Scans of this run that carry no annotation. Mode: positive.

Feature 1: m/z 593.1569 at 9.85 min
{"mz": [418.9986,400.9819,356.0715,355.0692,303.0225,299.0609,286.0113,285.0086,281.0530,268.9786,266.9986,239.0953,225.0407,223.0620], "relInt": [22,29,12,59,26,67,20,100,15,16,34,26,17,11]}

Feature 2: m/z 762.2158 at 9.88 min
{"mz": [418.9942,415.0402,359.0263,356.0708,355.0691,342.0248,341.0158,303.0172,300.0594,299.0626,285.0053,281.0526,267.0003,223.0655], "relInt": [24,28,34,52,100,16,23,17,16,91,35,19,26,25]}

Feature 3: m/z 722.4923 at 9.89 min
{"mz": [685.4378,664.4498,663.4490,609.4001,608.3978,607.3908,595.1512,552.3334,551.3321,497.3136,496.2701,495.2617,439.1974,365.2592], "relInt": [6,9,13,8,13,100,6,41,69,5,10,72,13,6]}

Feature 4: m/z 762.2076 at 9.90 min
{"mz": [418.9963,415.0357,400.9820,360.0271,359.0328,357.0695,356.0700,355.0704,299.0605,285.0122,281.0548,225.0440,223.0648,195.0010], "relInt": [24,27,30,20,49,36,29,100,71,50,31,27,23,16]}

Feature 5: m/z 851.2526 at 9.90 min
{"mz": [809.0010,808.0032,429.0918,372.1024,371.0994,360.0261,359.0262,358.0625,357.0688,356.0698,355.0702,299.0600,281.0549,223.0668], "relInt": [23,90,25,12,25,13,31,12,17,35,100,34,12,20]}

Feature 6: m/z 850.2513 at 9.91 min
{"mz": [808.0013,430.0891,429.0889,415.0335,371.1002,359.0248,357.0686,356.0719,355.0715,299.0630,297.0818,285.0059,281.0517,223.0635], "relInt": [51,12,29,9,16,40,15,21,100,28,16,16,12,15]}

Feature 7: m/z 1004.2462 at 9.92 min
{"mz": [565.0743,490.0561,489.0530,475.0011,429.0871,418.9931,415.0371,371.1021,359.0309,357.0621,356.0690,355.0730,299.0622,223.0700], "relInt": [30,34,33,39,34,47,100,43,33,52,30,60,64,35]}

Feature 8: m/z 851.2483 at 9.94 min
{"mz": [809.0128,808.0037,429.0858,416.0417,415.0369,359.0242,357.0652,356.0705,355.0680,341.0182,301.0661,299.0588,285.0086,225.0430], "relInt": [27,100,13,7,7,17,18,24,44,12,8,18,8,9]}

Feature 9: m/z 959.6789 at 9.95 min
{"mz": [958.0111,904.7148,902.7281,901.7245,859.5605,798.1793,765.4119,621.4727,602.5491,600.5112,577.5219,563.5007,243.0986,237.1248], "relInt": [9,12,72,100,14,9,8,16,12,14,10,8,11,11]}

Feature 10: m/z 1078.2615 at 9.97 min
{"mz": [637.0858,563.0715,489.0506,431.0800,429.0881,417.0371,415.0358,371.1010,359.0283,357.0674,356.0698,355.0707,299.0608,223.0616], "relInt": [26,23,30,22,36,40,31,59,38,26,78,100,51,41]}

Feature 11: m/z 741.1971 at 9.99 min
{"mz": [416.0335,415.0341,360.0288,359.0279,355.0715,344.9761,341.0187,301.0572,300.0622,299.0617,281.0528,267.0014,239.0934,225.0426], "relInt": [16,39,19,78,21,27,28,21,30,100,29,12,33,17]}

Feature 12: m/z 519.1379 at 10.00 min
{"mz": [415.0370,360.0316,359.0271,345.9730,344.9761,326.9657,301.0574,300.0624,299.0617,285.0070,283.0329,281.0529,239.0918,225.0453], "relInt": [5,5,9,5,27,9,14,19,100,5,14,22,8,9]}

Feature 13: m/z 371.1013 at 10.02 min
{"mz": [303.0180,299.0621,286.0135,285.0088,283.0449,282.0515,281.0491,269.9734,268.9801,267.9992,266.9987,250.9685,226.0480,225.0457], "relInt": [22,33,27,100,7,6,14,9,40,16,66,9,5,6]}

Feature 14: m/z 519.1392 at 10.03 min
{"mz": [416.0354,359.0268,346.9815,345.9744,344.9768,326.9667,301.0613,300.0612,299.0611,284.0425,283.0304,281.0510,265.0225,225.0407], "relInt": [8,14,6,8,32,20,16,24,100,8,14,32,6,15]}

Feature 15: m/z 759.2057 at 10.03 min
{"mz": [416.0337,415.0355,360.0282,359.0292,355.0721,344.9770,341.0195,300.0617,299.0614,285.0109,281.0503,239.0946,225.0432,223.0640], "relInt": [16,25,20,74,63,15,21,19,100,17,34,16,30,20]}

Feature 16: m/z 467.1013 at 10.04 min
{"mz": [467.0997,363.0296,362.0243,361.0237,343.0052,329.1697,304.2324,303.0595,299.0556,293.0839,283.0567,225.0424,224.0535,223.0833], "relInt": [100,11,19,22,11,9,11,10,10,11,9,14,8,9]}

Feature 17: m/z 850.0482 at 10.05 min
{"mz": [808.9972,808.0035,447.0983,361.0273,359.0282,357.0697,356.0704,355.0696,341.0201,301.0624,300.0610,299.0602,285.0021,281.0480], "relInt": [22,100,4,6,8,4,8,39,6,5,4,10,5,6]}

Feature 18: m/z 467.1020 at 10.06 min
{"mz": [467.1021,362.0308,361.0272,360.0285,359.0241,344.0124,343.0139,342.0196,341.0191,326.9876,302.0629,227.0410,225.0465,223.0610], "relInt": [100,15,21,14,5,12,14,6,6,6,5,8,10,5]}

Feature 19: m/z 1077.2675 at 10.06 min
{"mz": [564.0773,563.0768,491.0536,490.0599,489.0628,475.0089,429.0853,373.0768,371.1015,357.0638,356.0701,355.0686,299.0634,223.0663], "relInt": [30,31,31,26,37,25,29,20,21,20,28,100,35,31]}

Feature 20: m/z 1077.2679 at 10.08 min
{"mz": [908.7668,564.0704,490.0537,489.0493,475.0010,431.0775,429.0850,415.0361,371.0940,359.0266,356.0789,355.0684,299.0582,239.0972], "relInt": [33,25,23,19,46,28,37,41,21,30,22,100,24,29]}

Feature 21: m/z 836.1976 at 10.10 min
{"mz": [563.0730,489.0574,476.0014,475.0044,418.9965,416.0348,415.0361,400.9829,359.0291,357.0687,356.0805,355.0645,299.0680,223.0618], "relInt": [63,32,33,72,55,37,100,33,76,41,48,75,61,37]}

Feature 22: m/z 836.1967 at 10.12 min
{"mz": [564.0818,489.0444,475.0041,419.0429,418.9982,416.0389,415.0369,400.9797,371.1140,359.0329,355.0696,341.0218,223.0653,175.1357], "relInt": [21,29,39,19,32,33,64,28,20,20,100,24,25,19]}

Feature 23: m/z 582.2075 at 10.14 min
{"mz": [311.0965,239.0781,238.0803,237.0799,224.0616,223.0669], "relInt": [5,13,17,100,3,6]}

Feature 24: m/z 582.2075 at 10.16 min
{"mz": [311.0982,239.0780,238.0827,237.0800,227.0250,223.0657], "relInt": [12,9,13,100,4,5]}

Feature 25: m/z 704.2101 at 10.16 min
{"mz": [429.0878,360.0403,359.0302,357.0771,356.0739,355.0708,341.0135,301.0558,300.0638,299.0617,285.0068,281.0539,225.0444,223.0630], "relInt": [9,19,34,13,18,100,15,9,22,36,27,18,18,26]}

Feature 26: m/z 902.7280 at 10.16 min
{"mz": [902.7288,731.6225,622.4887,621.4794,605.5368,604.5336,603.5306,601.5181,600.5087,599.5031,351.3432,339.1856,335.1003,265.2505], "relInt": [100,9,10,37,11,19,73,12,38,24,11,11,8,14]}

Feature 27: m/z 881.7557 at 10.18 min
{"mz": [881.7594,879.7468,669.9532,625.5092,604.5353,599.5518,599.5092,595.9256,578.5413,577.5236,430.0840,424.2748,307.2760,184.0760], "relInt": [100,38,19,17,16,15,52,14,23,37,15,19,16,17]}

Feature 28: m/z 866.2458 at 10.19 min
{"mz": [430.0889,429.0865,371.1079,359.0276,357.0677,356.0674,355.0688,341.0191,300.0619,299.0656,281.0530,238.0789,237.0792,223.0642], "relInt": [12,20,16,17,19,30,100,13,17,30,21,18,50,18]}

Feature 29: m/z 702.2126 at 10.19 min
{"mz": [429.0849,373.0784,360.0320,359.0308,356.0715,355.0735,341.0207,299.0598,286.0070,285.0069,266.9990,227.0180,225.0448,207.0296], "relInt": [17,27,40,42,66,100,21,85,17,47,29,19,25,17]}

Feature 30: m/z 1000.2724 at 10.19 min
{"mz": [431.0858,430.0910,429.0804,373.0914,372.0962,371.1079,359.0312,358.0739,357.0688,356.0655,355.0714,299.0629,281.0504,223.0633], "relInt": [16,20,46,19,23,51,28,17,30,15,100,21,18,51]}

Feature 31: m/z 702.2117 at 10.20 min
{"mz": [373.0719,360.0435,359.0282,357.0656,356.0768,355.0686,341.0195,300.0664,299.0616,286.0068,285.0100,267.0009,225.0569,224.0682], "relInt": [26,23,87,31,34,100,50,37,62,48,40,49,27,23]}

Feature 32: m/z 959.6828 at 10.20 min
{"mz": [955.6450,938.8223,903.7331,902.7360,901.7244,893.1607,874.0869,873.0744,863.2076,786.5336,751.0021,468.3333,266.1318,241.0910], "relInt": [7,5,19,31,100,6,5,6,5,6,5,5,5,7]}

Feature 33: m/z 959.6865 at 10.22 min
{"mz": [956.7817,904.7590,903.7462,902.7254,901.7212,875.1096,746.9656,640.0275,599.5139,577.5205,534.9760,329.1133,300.0786,239.1035], "relInt": [9,10,30,99,100,7,11,9,18,10,10,11,9,9]}

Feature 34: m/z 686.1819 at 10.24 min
{"mz": [429.0844,359.0253,357.0656,356.0681,355.0691,341.0186,301.0597,300.0663,299.0623,285.0083,282.0551,281.0518,225.0415,223.0623], "relInt": [16,17,26,34,100,17,11,12,67,33,15,22,47,67]}

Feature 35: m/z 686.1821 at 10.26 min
{"mz": [429.0882,359.0291,357.0668,356.0718,355.0693,301.0620,300.0627,299.0609,285.0091,281.0515,227.0246,225.0440,224.0647,223.0632], "relInt": [21,26,18,31,89,11,22,100,25,22,13,41,12,49]}

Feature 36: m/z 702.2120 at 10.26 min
{"mz": [475.0037,400.9882,361.0298,360.0305,359.0284,357.0645,356.0705,355.0712,299.0637,297.0847,285.0061,239.0972,225.0400,223.0602], "relInt": [62,25,27,57,79,41,37,100,49,30,35,51,44,39]}

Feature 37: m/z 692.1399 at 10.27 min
{"mz": [692.1415,575.4984,361.0265,358.0659,357.0704,355.0691,302.0613,301.0602,300.0626,299.0614,285.0077,281.0496,225.0613,223.0637], "relInt": [100,8,15,12,22,11,11,18,10,17,7,12,12,11]}

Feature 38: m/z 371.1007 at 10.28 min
{"mz": [303.0227,301.0645,299.0634,287.9984,287.0071,286.0110,285.0132,283.0316,281.0489,269.9935,268.9774,267.0020,219.0435,212.1204], "relInt": [8,19,23,7,14,24,100,9,13,13,35,34,8,15]}

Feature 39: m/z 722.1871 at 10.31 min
{"mz": [722.1852,362.0261,361.0270,359.0300,358.0692,357.0675,356.0697,355.0700,343.0159,301.0599,299.0624,239.0782,238.0787,237.0798], "relInt": [85,28,62,36,51,100,54,65,30,48,36,47,36,78]}

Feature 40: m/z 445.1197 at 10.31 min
{"mz": [362.0278,361.0335,360.0315,359.0305,341.0175,326.9832,325.9850,324.9890,299.0593,227.0236,226.0426,225.0387,223.0616,217.1055], "relInt": [10,26,17,100,43,17,33,17,16,20,16,27,27,11]}

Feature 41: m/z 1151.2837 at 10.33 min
{"mz": [563.0735,491.0577,489.0614,445.1205,430.0914,429.0895,418.9936,371.1002,357.0629,356.0688,355.0685,299.0612,239.0936,223.0602], "relInt": [28,29,36,28,22,55,24,46,52,58,100,60,38,32]}

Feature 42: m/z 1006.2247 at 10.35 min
{"mz": [1006.2242,431.0883,429.0864,372.1008,360.0275,359.0275,357.0705,356.0710,355.0703,301.0579,300.0601,299.0630,297.0846,223.0640], "relInt": [82,45,39,23,21,22,53,65,100,20,35,49,30,30]}

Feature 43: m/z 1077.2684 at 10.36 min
{"mz": [490.0547,489.0543,431.0704,429.0865,417.0363,416.0386,415.0368,371.1011,359.0288,357.0530,356.0697,355.0721,299.0633,223.0641], "relInt": [27,66,31,43,32,49,100,46,41,37,31,85,26,28]}

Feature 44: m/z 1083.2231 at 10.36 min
{"mz": [1083.2268,1081.2195,491.0504,490.0542,418.0372,417.0361,416.0391,415.0377,373.0942,372.1017,360.0304,359.0308,357.0610,355.0709], "relInt": [65,100,24,12,11,15,18,28,16,11,13,34,14,23]}

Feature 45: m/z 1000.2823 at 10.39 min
{"mz": [432.0817,431.0773,429.0913,373.0963,372.1066,371.1043,360.0284,359.0342,357.0643,356.0673,355.0682,299.0631,297.0851,285.0077], "relInt": [22,40,58,22,25,92,30,36,23,57,100,39,22,47]}

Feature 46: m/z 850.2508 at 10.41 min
{"mz": [809.0052,808.0014,429.0871,372.1006,371.0997,359.0298,357.0629,356.0693,355.0704,341.0178,299.0627,285.0098,281.0507,223.0623], "relInt": [20,65,28,11,38,30,14,37,100,16,48,14,14,18]}

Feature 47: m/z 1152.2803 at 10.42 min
{"mz": [564.0666,563.0739,505.0880,490.0543,429.0821,418.9959,415.0329,372.1070,357.0659,356.0717,355.0664,299.0561,239.0952,223.0652], "relInt": [63,100,41,41,52,45,47,45,61,53,83,43,60,73]}

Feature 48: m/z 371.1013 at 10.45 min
{"mz": [368.3858,303.0196,300.0716,299.0598,286.0077,285.0095,283.0300,281.0530,269.9813,268.9792,267.9997,267.0010,265.0286,225.0438], "relInt": [8,38,8,58,17,100,16,25,8,42,20,49,9,14]}

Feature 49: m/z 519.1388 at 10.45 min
{"mz": [415.0330,359.0263,346.9752,345.9753,344.9774,341.0179,326.9699,302.0633,301.0576,300.0642,299.0606,283.0341,282.0596,281.0520], "relInt": [7,8,7,19,19,7,10,6,18,23,100,14,13,24]}

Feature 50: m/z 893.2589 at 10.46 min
{"mz": [599.4992,429.0874,417.0277,415.0363,371.1056,359.0255,357.0652,356.0671,355.0699,299.0612,281.0510,239.1025,225.0436,223.0595], "relInt": [37,22,9,16,13,38,21,33,100,22,14,9,10,10]}

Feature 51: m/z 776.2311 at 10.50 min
{"mz": [430.0945,429.0827,373.0772,359.0305,357.0674,356.0683,355.0688,341.0210,299.0594,297.0780,287.0022,285.0090,224.0703,223.0641], "relInt": [15,19,14,58,23,25,100,30,51,17,19,20,14,23]}

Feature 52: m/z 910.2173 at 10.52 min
{"mz": [907.7578,563.0724,490.0549,489.0575,475.0039,429.0852,418.9902,415.0385,359.0268,356.0713,355.0696,341.0190,299.0634,223.0617], "relInt": [28,58,27,26,55,30,27,59,65,34,100,26,77,33]}

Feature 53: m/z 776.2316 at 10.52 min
{"mz": [693.9928,429.0903,371.1044,360.0311,359.0230,357.0702,356.0702,355.0660,341.0220,300.0637,299.0597,285.0109,281.0530,223.0621], "relInt": [36,27,21,31,36,22,48,100,17,35,82,26,36,39]}

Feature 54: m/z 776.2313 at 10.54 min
{"mz": [693.9980,415.0352,374.0886,372.1122,371.1045,361.0312,359.0277,356.0715,355.0699,341.0234,299.0579,285.0078,281.0459,223.0635], "relInt": [22,11,11,11,13,12,25,20,100,12,41,13,18,18]}

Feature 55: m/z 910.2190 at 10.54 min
{"mz": [489.0568,475.0032,429.0814,418.9968,416.0276,415.0404,400.9788,360.0237,359.0342,357.0714,355.0707,299.0642,266.9922,239.0997], "relInt": [91,41,48,40,28,54,51,37,41,39,100,43,31,42]}

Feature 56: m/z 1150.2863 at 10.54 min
{"mz": [637.1175,637.0885,505.0872,491.0606,490.0527,489.0532,431.0885,429.0885,415.0364,371.1007,359.0271,357.0713,356.0712,355.0729], "relInt": [37,38,42,38,61,78,50,41,53,62,47,40,40,100]}

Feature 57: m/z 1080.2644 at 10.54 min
{"mz": [1080.2524,1078.2697,1077.2560,432.0847,431.0851,430.0892,373.0970,371.1036,363.0284,358.0705,357.0661,356.0701,355.0699,299.0633], "relInt": [36,43,30,32,45,40,50,30,23,48,96,67,100,24]}

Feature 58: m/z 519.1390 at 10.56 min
{"mz": [362.9889,361.0341,346.9874,345.0054,344.9693,301.0616,300.0621,299.0618,283.0280,281.0493,249.1745,227.0226,225.0468,207.0342], "relInt": [8,8,15,8,18,12,22,100,11,10,8,16,16,18]}

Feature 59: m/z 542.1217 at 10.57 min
{"mz": [542.1217,418.0377,417.0335,348.9702,347.9737,346.9782,303.0557,302.0608,301.0583,300.0616,299.0626,284.0483,283.0508,281.0544], "relInt": [100,4,4,4,4,5,6,19,23,14,12,6,6,5]}

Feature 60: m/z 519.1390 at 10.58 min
{"mz": [359.0298,346.9724,345.9760,344.9769,341.0191,326.9656,301.0589,300.0614,299.0614,283.0311,282.0500,281.0505,239.0953,225.0443], "relInt": [10,6,7,28,5,13,11,20,100,10,11,26,7,12]}

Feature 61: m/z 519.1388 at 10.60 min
{"mz": [359.0269,346.9745,345.9789,344.9760,326.9666,301.0580,300.0639,299.0612,285.0205,283.0336,282.0504,281.0514,239.0934,225.0424], "relInt": [10,8,8,28,20,16,25,100,7,14,11,33,9,20]}

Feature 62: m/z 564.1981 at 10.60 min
{"mz": [561.5531,485.2811,359.2057,327.3536,312.3272,311.3071,310.3117,309.3284,283.2965,282.2776,233.1525,227.2056,193.8591,193.0135], "relInt": [19,11,11,10,9,9,100,16,13,60,13,15,10,11]}

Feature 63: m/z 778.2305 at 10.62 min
{"mz": [373.0779,371.0977,359.0273,357.0688,356.0707,355.0712,341.0125,301.0603,300.0636,299.0616,286.0087,285.0111,281.0497,223.0624], "relInt": [20,48,53,28,31,100,39,20,19,85,25,32,25,49]}

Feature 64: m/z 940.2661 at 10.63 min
{"mz": [883.7679,881.7577,430.0891,429.0903,374.0815,372.1031,371.1025,359.0274,357.0664,356.0700,355.0717,301.0603,299.0621,237.0799], "relInt": [25,27,22,74,20,31,46,45,53,69,100,20,41,73]}

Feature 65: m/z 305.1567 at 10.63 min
{"mz": [305.1572,303.1476,280.8426,249.1372,231.8878,220.8681,218.0721,217.8941], "relInt": [100,14,16,15,9,20,17,16]}

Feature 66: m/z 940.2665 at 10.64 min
{"mz": [883.7662,882.7747,881.7495,430.0955,429.0880,373.0893,372.1008,371.0993,359.0258,356.0702,355.0685,300.0602,299.0636,237.0801], "relInt": [22,17,46,19,17,20,24,47,25,56,100,22,23,40]}

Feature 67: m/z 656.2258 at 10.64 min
{"mz": [311.0971,299.0613,239.0767,238.0799,237.0794,225.0458,223.0660], "relInt": [7,4,12,21,100,4,8]}

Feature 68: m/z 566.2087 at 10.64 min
{"mz": [311.3141,311.0928,310.3098,300.3062,283.2734,282.2762,238.0837,237.0783,227.2029,225.0460,223.1320,209.0273,208.2079,207.0703], "relInt": [16,20,97,11,17,18,47,100,10,12,11,7,8,9]}

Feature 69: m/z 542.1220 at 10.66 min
{"mz": [542.1211,418.0320,345.9817,327.9698,303.0627,302.0552,301.0639,300.0584,299.0641,286.0314,284.0443,283.0457,282.0516,281.0553], "relInt": [100,9,10,10,18,38,33,20,15,11,10,13,12,15]}

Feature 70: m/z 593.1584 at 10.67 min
{"mz": [467.2775,400.9791,355.0678,327.3470,303.0175,300.0607,299.0627,285.0094,266.9960,253.0247,240.0969,239.0964,225.0485,179.0566], "relInt": [16,32,54,18,18,20,61,100,28,19,22,21,23,15]}

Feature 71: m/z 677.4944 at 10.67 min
{"mz": [677.4949,663.4365,616.3597,607.3904,599.3721,576.4973,505.3452,495.2664,478.3318,467.4178,465.2198,432.9813,245.2289,240.2318], "relInt": [100,14,17,18,12,26,12,61,14,14,15,15,16,17]}

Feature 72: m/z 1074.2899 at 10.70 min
{"mz": [445.1191,430.0868,429.0907,373.0925,372.0974,371.1013,359.0302,357.0674,356.0677,355.0693,300.0627,299.0597,281.0523,223.0661], "relInt": [15,14,36,11,14,47,29,21,40,100,13,22,12,12]}

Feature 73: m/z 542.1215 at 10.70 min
{"mz": [542.1251,418.0401,360.9874,346.9779,345.9776,305.0800,303.0514,302.0618,301.0551,300.0573,299.0562,283.0459,269.9838,228.0395], "relInt": [100,35,19,22,27,19,26,32,32,25,33,31,18,18]}

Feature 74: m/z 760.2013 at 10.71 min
{"mz": [429.0822,415.0344,359.0323,357.0685,356.0668,355.0686,341.0140,303.0204,300.0851,300.0601,299.0594,281.0507,225.0459,223.0644], "relInt": [36,11,23,31,32,100,13,12,12,25,84,17,27,28]}

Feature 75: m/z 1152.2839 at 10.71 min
{"mz": [638.1003,579.1148,565.0701,563.0693,489.0551,431.0687,429.0878,416.0390,415.0362,371.0996,360.0317,359.0271,355.0690,223.0637], "relInt": [36,45,37,53,73,44,70,43,84,44,66,53,100,37]}

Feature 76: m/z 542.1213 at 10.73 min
{"mz": [542.1212,362.0206,360.0314,358.0677,349.9716,345.9867,329.9804,316.0706,309.2502,304.0602,303.0547,302.0603,301.0631,281.3077], "relInt": [100,33,22,12,13,11,19,11,16,11,16,26,18,13]}

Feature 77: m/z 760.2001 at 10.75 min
{"mz": [429.0921,373.0856,371.1009,360.0265,359.0280,357.0705,356.0717,355.0698,300.0652,299.0623,285.0093,281.0504,225.0424,223.0638], "relInt": [14,10,8,8,20,15,23,100,11,47,15,15,20,25]}

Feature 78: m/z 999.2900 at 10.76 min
{"mz": [445.1223,431.0894,430.0879,429.0866,373.0862,371.0999,360.0244,359.0282,357.0704,356.0717,355.0699,299.0639,285.0091,223.0661], "relInt": [14,13,19,46,15,40,16,41,19,43,100,32,15,13]}

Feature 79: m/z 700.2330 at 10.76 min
{"mz": [429.0891,371.1056,360.0296,359.0275,357.0685,356.0716,355.0696,341.0174,300.0609,299.0617,285.0104,281.0518,225.0411,223.0638], "relInt": [15,12,14,51,26,34,100,26,14,63,40,14,17,21]}

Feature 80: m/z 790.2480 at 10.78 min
{"mz": [429.0878,371.1010,359.0296,357.0659,356.0699,355.0698,341.0174,300.0661,299.0617,285.0104,281.0489,238.0813,237.0793,223.0643], "relInt": [27,17,37,20,32,100,20,12,41,16,13,16,56,15]}

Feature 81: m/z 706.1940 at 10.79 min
{"mz": [706.1887,361.0263,360.0288,359.0673,358.0695,357.0672,356.0694,355.0715,343.0124,301.0574,300.0619,287.0055,283.0477,223.0647], "relInt": [51,30,28,36,77,100,58,57,25,49,34,25,28,25]}

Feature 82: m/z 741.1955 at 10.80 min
{"mz": [416.0394,415.0376,360.0334,359.0261,355.0684,344.9794,343.0147,341.0208,300.0605,299.0629,281.0537,239.0982,225.0444,221.0824], "relInt": [19,27,26,55,34,33,13,19,35,100,26,26,30,19]}

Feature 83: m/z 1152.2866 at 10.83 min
{"mz": [564.0788,563.0762,505.0844,491.0519,489.0504,429.0890,416.0342,415.0379,371.0995,357.0477,356.0643,355.0654,341.0121,297.0795], "relInt": [35,81,42,35,93,75,34,87,35,62,38,100,32,35]}

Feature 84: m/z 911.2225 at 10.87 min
{"mz": [908.7806,491.0488,489.0529,476.0053,475.0047,419.9925,415.0355,371.0976,359.0294,356.0704,355.0691,299.0616,281.0433,239.0921], "relInt": [23,20,33,24,56,30,35,21,28,28,100,28,20,20]}

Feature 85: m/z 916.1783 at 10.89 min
{"mz": [916.1888,603.5299,566.0886,565.0786,477.0000,476.0123,475.0059,420.9950,359.0281,357.0714,356.0656,355.0615,301.0513,241.0930], "relInt": [100,30,15,38,45,18,14,20,21,25,14,21,18,13]}

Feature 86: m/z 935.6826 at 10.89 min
{"mz": [933.2277,932.2560,932.2172,881.7501,880.7084,879.7429,878.7269,877.7201,876.7159,625.5004,593.4653,429.0925,300.0586,285.0058], "relInt": [41,26,17,36,19,24,100,65,17,16,18,38,23,18]}

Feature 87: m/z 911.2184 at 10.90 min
{"mz": [908.7679,563.0747,490.0564,475.0077,419.0071,415.0193,371.1076,360.0309,356.0726,355.0673,300.0627,299.0616,223.0666,221.0833], "relInt": [38,54,31,37,35,34,33,31,65,100,31,52,51,43]}

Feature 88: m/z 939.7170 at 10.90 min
{"mz": [881.7529,878.7366,877.7407,625.5170,503.1020,430.0908,429.0875,357.0681,356.0690,355.0694,341.0138,299.0656,237.0800,223.0637], "relInt": [52,55,18,18,16,39,61,23,60,100,20,24,47,40]}

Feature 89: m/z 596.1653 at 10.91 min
{"mz": [418.9967,401.9919,400.2888,357.0633,356.0688,355.0742,302.9003,299.0648,286.0031,285.0118,268.9795,240.0930,239.0949,221.0927], "relInt": [61,22,15,28,35,100,18,72,34,46,26,21,63,20]}

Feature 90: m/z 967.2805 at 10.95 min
{"mz": [907.7719,445.1170,430.0878,429.0929,373.1009,371.1053,359.0313,357.0663,356.0720,355.0699,341.0176,299.0618,281.0520,223.0675], "relInt": [18,22,22,51,21,25,59,33,51,100,17,37,26,21]}

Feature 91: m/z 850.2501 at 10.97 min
{"mz": [809.0178,808.0067,706.5111,430.0828,429.0918,371.1064,360.0258,359.0226,357.0687,356.0762,355.0679,342.0110,341.0162,299.0605], "relInt": [19,100,18,21,33,32,26,22,27,38,96,28,17,25]}

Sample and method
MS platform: maXis
Run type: blank
Method: C18 reversed phase, ESI, maXis Q-TOF
Data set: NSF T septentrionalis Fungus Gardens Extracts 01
